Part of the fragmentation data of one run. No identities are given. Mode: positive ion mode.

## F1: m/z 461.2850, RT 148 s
• 263.136/100
• 360.192/82
• 169.135/35
• 197.126/19
• 361.196/16
• 98.060/14
• 251.144/10
• 229.152/10
• 223.158/9
• 265.142/8
• 264.136/7
• 319.212/7
• 126.053/7
• 141.142/6
• 327.187/6
• 251.993/6
• 70.067/5
• 362.200/5
• 196.125/5
• 386.873/5
• 206.122/5
• 224.152/5
• 84.074/5
• 170.132/5
• 177.105/5
• 336.184/5
• 417.834/5
• 217.089/4

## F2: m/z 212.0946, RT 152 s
• 197.069/100
• 168.066/33
• 179.060/19
• 183.089/15
• 196.063/14
• 198.075/12
• 185.074/9
• 193.075/9
• 129.062/6
• 170.052/6
• 169.072/6
• 181.081/6
• 152.045/5
• 182.077/5
• 174.899/5
• 180.066/4

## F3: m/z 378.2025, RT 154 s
• 229.154/100
• 167.079/77
• 212.102/69
• 86.095/41
• 203.068/37
• 70.067/35
• 195.073/35
• 175.072/30
• 309.148/29
• 183.147/26
• 157.063/23
• 204.068/19
• 201.113/18
• 184.104/18
• 115.047/15
• 87.058/14
• 308.158/14
• 153.064/13
• 270.133/12
• 281.121/12
• 305.158/10
• 125.071/10
• 230.166/10
• 69.065/9
• 185.051/9
• 316.171/9
• 368.161/9
• 217.127/8

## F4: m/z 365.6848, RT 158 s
• 167.081/100
• 244.165/74
• 147.111/39
• 70.064/17
• 217.135/17
• 245.167/17
• 227.149/13
• 129.100/10
• 284.137/10
• 120.083/10
• 268.087/9
• 130.092/9
• 359.336/9
• 148.113/9
• 195.071/8
• 251.154/8
• 306.138/8
• 139.085/7
• 240.096/7
• 95.066/7
• 249.178/7
• 182.137/7
• 235.105/7
• 219.121/6
• 225.089/6
• 253.117/6
• 294.168/6
• 122.056/6

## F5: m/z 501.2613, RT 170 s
• 230.112/100
• 183.147/45
• 213.087/41
• 337.220/39
• 155.079/39
• 261.126/32
• 233.125/32
• 217.133/27
• 245.133/21
• 365.215/20
• 301.184/20
• 231.117/19
• 70.064/17
• 476.247/16
• 136.078/15
• 127.085/14
• 252.130/12
• 204.139/10
• 399.204/10
• 371.212/10
• 408.200/10
• 229.133/9
• 246.130/8
• 302.161/8
• 329.191/8
• 137.068/8
• 269.156/8
• 415.191/7

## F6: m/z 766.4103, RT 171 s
• 229.155/100
• 155.081/22
• 530.294/14
• 127.088/13
• 337.215/12
• 230.145/10
• 531.311/10
• 252.131/9
• 183.147/9
• 302.150/8
• 136.084/8
• 595.326/7
• 284.138/7
• 399.188/7
• 526.050/6
• 365.221/6
• 594.316/5
• 120.056/5
• 88.036/5
• 71.068/5
• 274.157/5
• 227.101/4
• 764.383/4
• 176.910/4
• 216.095/4
• 251.174/4
• 258.100/4
• 86.094/4

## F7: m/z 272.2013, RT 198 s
• 272.201/100
• 270.189/47
• 159.066/45
• 184.072/18
• 172.075/14
• 198.090/12
• 146.061/10
• 130.063/9
• 185.085/9
• 160.070/8
• 202.088/8
• 175.067/7
• 197.063/7
• 168.076/6
• 170.118/6
• 186.094/5
• 255.058/5
• 145.046/5
• 158.053/5
• 234.050/5
• 170.052/5
• 206.039/4
• 178.057/4

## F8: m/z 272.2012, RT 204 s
• 272.199/100
• 270.185/34
• 172.077/19
• 159.065/18
• 184.075/18
• 186.085/16
• 168.076/13
• 145.054/9
• 185.080/9
• 173.077/7
• 182.092/7
• 214.067/6
• 221.062/6
• 212.113/6
• 160.069/6
• 256.169/6
• 144.088/5
• 130.063/5
• 167.138/5
• 188.068/5
• 165.068/5
• 172.990/5
• 230.292/5
• 175.067/5
• 187.099/5
• 203.067/4
• 146.061/4
• 227.130/4

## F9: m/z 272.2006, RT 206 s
• 272.199/100
• 159.065/56
• 184.074/28
• 270.187/28
• 172.076/25
• 185.077/17
• 168.074/12
• 173.077/10
• 175.058/7
• 146.068/7
• 194.912/6
• 144.034/6
• 160.070/6
• 256.165/5
• 198.093/5
• 169.089/5
• 199.096/5
• 200.117/5
• 240.135/5
• 138.017/5
• 167.064/5
• 186.093/5
• 158.060/4
• 151.142/4
• 210.084/4
• 217.832/3
• 130.070/3
• 179.053/3

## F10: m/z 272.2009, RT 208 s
• 272.200/100
• 159.068/46
• 270.182/30
• 185.080/30
• 172.073/26
• 184.073/24
• 186.082/12
• 160.073/8
• 168.083/6
• 194.068/5
• 169.089/5
• 176.072/5
• 207.057/4
• 199.099/4
• 179.057/4
• 165.011/4
• 180.057/4
• 256.158/4
• 175.061/4
• 146.061/3
• 208.057/3
• 173.086/3
• 180.831/3
• 206.048/3
• 164.929/3
• 198.084/3
• 255.017/3

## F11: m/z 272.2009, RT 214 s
• 272.200/100
• 184.075/38
• 270.182/38
• 159.065/22
• 185.084/21
• 172.074/18
• 168.080/6
• 160.072/6
• 186.091/5
• 198.086/4
• 197.941/3
• 162.052/3
• 158.068/3
• 234.035/3
• 173.082/2
• 178.057/2
• 187.099/2
• 214.076/2
• 118.068/2
• 224.047/2
• 216.126/2
• 146.053/2
• 167.072/2
• 174.107/2
• 184.900/2
• 270.053/2

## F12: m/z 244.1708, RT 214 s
• 244.168/100
• 159.066/68
• 184.071/22
• 172.074/16
• 160.069/12
• 175.057/11
• 143.080/7
• 162.052/7
• 161.031/7
• 228.101/6
• 242.184/6
• 173.097/5
• 186.062/5

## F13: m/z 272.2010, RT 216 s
• 272.200/100
• 270.184/37
• 159.067/33
• 184.072/17
• 172.077/14
• 160.070/13
• 185.081/6
• 173.077/5
• 130.064/4
• 186.085/4
• 158.058/3
• 206.046/3
• 113.915/3
• 93.057/2
• 145.099/2
• 233.982/2
• 170.060/2
• 174.059/2
• 256.146/2
• 144.080/2
• 188.075/2
• 189.101/2
• 168.087/2
• 198.088/2

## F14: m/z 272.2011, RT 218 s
• 272.200/100
• 270.185/56
• 159.066/48
• 184.075/29
• 172.076/23
• 173.078/8
• 185.081/8
• 145.053/8
• 186.090/7
• 198.093/6
• 168.079/6
• 160.072/6
• 178.048/3
• 146.053/3
• 170.060/3
• 200.080/3
• 140.975/2
• 216.086/2
• 212.113/2
• 226.122/2
• 256.046/2
• 148.117/2
• 187.099/2
• 144.049/2
• 174.086/2
• 206.044/2
• 70.067/2
• 179.062/2

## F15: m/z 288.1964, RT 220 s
• 288.195/100
• 270.186/50
• 159.067/28
• 175.062/26
• 183.067/20
• 184.076/20
• 271.181/20
• 198.085/15
• 173.078/12
• 286.179/11
• 160.073/11
• 199.099/11
• 162.057/10
• 158.063/9
• 272.169/9
• 110.077/8
• 200.101/8
• 268.171/8
• 172.073/7
• 176.063/7
• 201.105/7
• 131.061/7
• 148.071/7
• 240.135/7
• 188.059/6
• 171.159/6
• 204.141/6
• 256.168/6

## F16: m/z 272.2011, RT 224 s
• 272.200/100
• 159.066/45
• 270.185/43
• 184.075/23
• 172.075/19
• 185.081/17
• 186.089/11
• 173.082/6
• 168.083/5
• 160.069/4
• 198.091/4
• 133.045/3
• 188.063/3
• 145.053/2
• 156.071/2
• 158.048/2
• 187.084/2
• 213.070/2
• 115.061/2
• 174.974/2
• 130.070/2
• 161.075/2
• 224.057/2
• 174.055/2
• 175.062/2
• 82.093/2
• 185.967/2
• 172.990/2

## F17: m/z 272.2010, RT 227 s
• 272.200/100
• 159.067/41
• 270.184/39
• 184.076/25
• 172.075/19
• 185.082/15
• 160.069/11
• 186.091/8
• 173.080/5
• 158.063/4
• 188.069/4
• 146.061/3
• 162.052/2
• 130.063/2
• 156.080/2
• 178.048/2
• 242.159/2
• 182.085/2
• 198.097/2
• 120.036/2
• 174.062/2
• 175.056/2
• 145.046/2
• 147.072/2
• 205.080/2
• 170.056/2
• 187.091/2
• 224.057/2

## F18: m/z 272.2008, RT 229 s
• 272.199/100
• 270.184/41
• 159.067/31
• 185.083/28
• 184.074/24
• 172.075/22
• 160.073/5
• 201.113/4
• 186.078/4
• 198.090/4
• 158.052/3
• 207.983/3
• 187.033/2
• 155.078/2
• 215.122/2
• 104.043/2
• 173.077/2
• 162.052/2
• 242.829/2
• 130.066/2
• 187.089/2
• 200.103/2
• 175.060/2
• 131.072/1
• 197.081/1
• 174.092/1
• 183.084/1
• 168.076/1

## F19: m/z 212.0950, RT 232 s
• 197.070/100
• 179.060/26
• 198.075/16
• 70.072/5
• 147.049/4
• 182.077/4
• 196.053/4
• 153.037/3
• 171.059/3
• 196.884/3
• 180.065/2

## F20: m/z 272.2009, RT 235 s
• 272.200/100
• 184.075/41
• 270.184/37
• 159.068/35
• 185.081/23
• 172.075/13
• 186.087/8
• 173.077/8
• 199.091/7
• 168.079/5
• 158.055/4
• 160.070/3
• 198.088/3
• 175.059/3
• 260.873/3
• 154.063/2
• 268.160/2
• 201.101/2
• 167.083/2
• 176.070/2
• 177.054/2
• 212.113/2
• 188.066/2
• 210.075/2
• 161.064/1
• 183.076/1
• 170.060/1
• 200.108/1

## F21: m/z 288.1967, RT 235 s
• 288.195/100
• 286.179/34
• 184.073/22
• 159.067/22
• 175.061/22
• 198.090/16
• 172.073/12
• 183.067/11
• 162.054/11
• 186.063/11
• 147.061/11
• 212.106/9
• 188.071/5
• 202.977/4
• 146.064/4
• 158.056/4
• 174.056/4
• 154.063/4
• 163.052/4
• 187.056/4
• 120.043/4
• 119.075/4
• 176.072/4
• 160.078/3
• 118.065/3
• 117.052/3
• 226.113/3
• 270.179/3

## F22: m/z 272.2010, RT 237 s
• 272.198/100
• 184.075/37
• 159.068/36
• 270.184/33
• 172.075/22
• 185.079/11
• 160.071/10
• 173.083/9
• 186.086/7
• 168.079/7
• 146.055/3
• 175.062/3
• 171.059/2
• 198.089/2
• 199.096/2
• 183.071/1
• 189.075/1
• 228.149/1
• 267.305/1
• 157.076/1
• 158.056/1
• 187.082/1
• 130.067/1
• 144.080/1
• 188.067/1
• 201.119/1
• 131.082/1
• 177.037/1

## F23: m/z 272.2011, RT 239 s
• 272.200/100
• 159.067/45
• 270.184/38
• 184.073/17
• 185.081/17
• 172.075/13
• 168.081/6
• 186.088/5
• 160.069/4
• 173.085/3
• 175.060/3
• 198.088/2
• 158.052/2
• 169.080/2
• 212.103/2
• 256.084/1
• 188.064/1
• 161.082/1
• 187.095/1
• 202.087/1
• 162.052/1
• 214.122/1
• 196.089/1
• 171.843/1
• 180.069/1
• 205.079/1
• 215.131/1
• 145.053/1

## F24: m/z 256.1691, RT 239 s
• 186.060/100
• 175.065/64
• 159.067/49
• 256.171/45
• 184.070/34
• 172.074/23
• 168.073/15
• 95.047/14
• 174.056/12
• 179.027/12
• 214.141/11
• 147.064/10
• 198.084/10
• 202.142/10
• 162.060/9
• 176.080/9
• 216.930/9
• 158.056/9
• 185.077/9
• 182.093/8
• 173.905/7
• 210.093/7
• 188.064/7

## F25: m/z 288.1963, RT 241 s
• 288.195/100
• 286.179/42
• 159.066/18
• 175.062/16
• 184.074/15
• 146.060/12
• 188.065/12
• 147.064/10
• 162.055/8
• 185.083/6
• 130.070/6
• 187.055/6
• 186.067/5
• 172.069/5
• 201.076/5
• 226.122/5
• 198.091/4
• 176.066/4
• 202.082/4
• 116.047/4
• 158.059/3
• 163.060/3
• 170.051/3
• 214.104/3
• 258.151/3
• 144.108/3
• 160.070/3
• 183.058/3

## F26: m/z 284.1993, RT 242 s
• 198.088/100
• 158.060/58
• 159.067/57
• 175.062/56
• 145.053/45
• 186.052/37
• 202.093/35
• 172.073/32
• 184.075/32
• 183.072/30
• 199.098/29
• 201.084/29
• 200.069/21
• 196.080/21
• 188.069/20
• 212.103/20
• 240.135/19
• 129.076/19
• 176.071/18
• 174.048/18
• 209.069/18
• 214.087/18
• 147.064/17
• 170.064/17
• 156.087/16
• 226.118/16
• 118.075/14
• 157.060/14

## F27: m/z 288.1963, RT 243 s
• 288.195/100
• 286.176/36
• 175.061/29
• 184.077/20
• 159.066/20
• 186.059/16
• 198.092/11
• 158.060/10
• 188.066/9
• 172.075/8
• 160.075/7
• 146.053/7
• 163.062/7
• 202.087/6
• 147.066/5
• 174.053/5
• 185.079/4
• 270.179/4
• 162.054/4
• 176.066/3
• 201.080/3
• 183.067/3
• 226.119/3
• 187.064/3
• 156.083/3
• 144.039/3
• 110.071/2
• 131.077/2

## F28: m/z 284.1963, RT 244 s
• 175.061/100
• 184.076/86
• 198.091/76
• 186.054/64
• 159.070/57
• 158.061/33
• 185.079/31
• 189.075/24
• 240.135/22
• 212.109/18
• 160.068/18
• 183.065/16
• 196.080/16
• 210.092/16
• 188.068/15
• 176.065/14
• 282.190/14
• 130.063/14
• 172.078/13
• 202.090/13
• 162.051/13
• 135.038/12
• 154.071/12
• 199.060/12
• 103.058/11
• 171.026/11
• 132.048/11
• 180.078/10

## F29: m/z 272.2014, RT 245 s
• 272.201/100
• 159.067/48
• 270.186/40
• 184.076/29
• 172.074/26
• 185.081/21
• 173.081/9
• 160.072/8
• 186.088/5
• 198.090/4
• 168.082/3
• 199.101/3
• 175.062/3
• 147.065/2
• 158.057/2
• 162.055/2
• 187.095/2
• 146.060/2
• 183.063/2
• 130.061/1
• 188.073/1
• 145.053/1
• 214.126/1
• 228.139/1
• 117.059/1
• 167.069/1
• 200.110/1
• 254.162/1

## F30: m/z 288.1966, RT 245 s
• 288.196/100
• 159.066/42
• 286.180/40
• 175.061/34
• 186.058/21
• 162.051/16
• 198.088/15
• 184.074/15
• 183.069/12
• 172.074/10
• 176.066/9
• 158.057/9
• 147.067/7
• 188.068/7
• 187.088/7
• 202.081/6
• 160.076/6
• 185.080/5
• 173.082/5
• 130.064/5
• 199.096/4
• 145.076/4
• 174.051/4
• 189.077/3
• 270.188/3
• 201.101/3
• 161.075/3
• 144.088/3

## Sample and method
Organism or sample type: Pseudomonas aeruginosa
Mass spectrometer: microTOF LC
This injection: strain: PA14; extract: ethyl acetate/methanol; genotype: transposon insertion mutant from library
Study: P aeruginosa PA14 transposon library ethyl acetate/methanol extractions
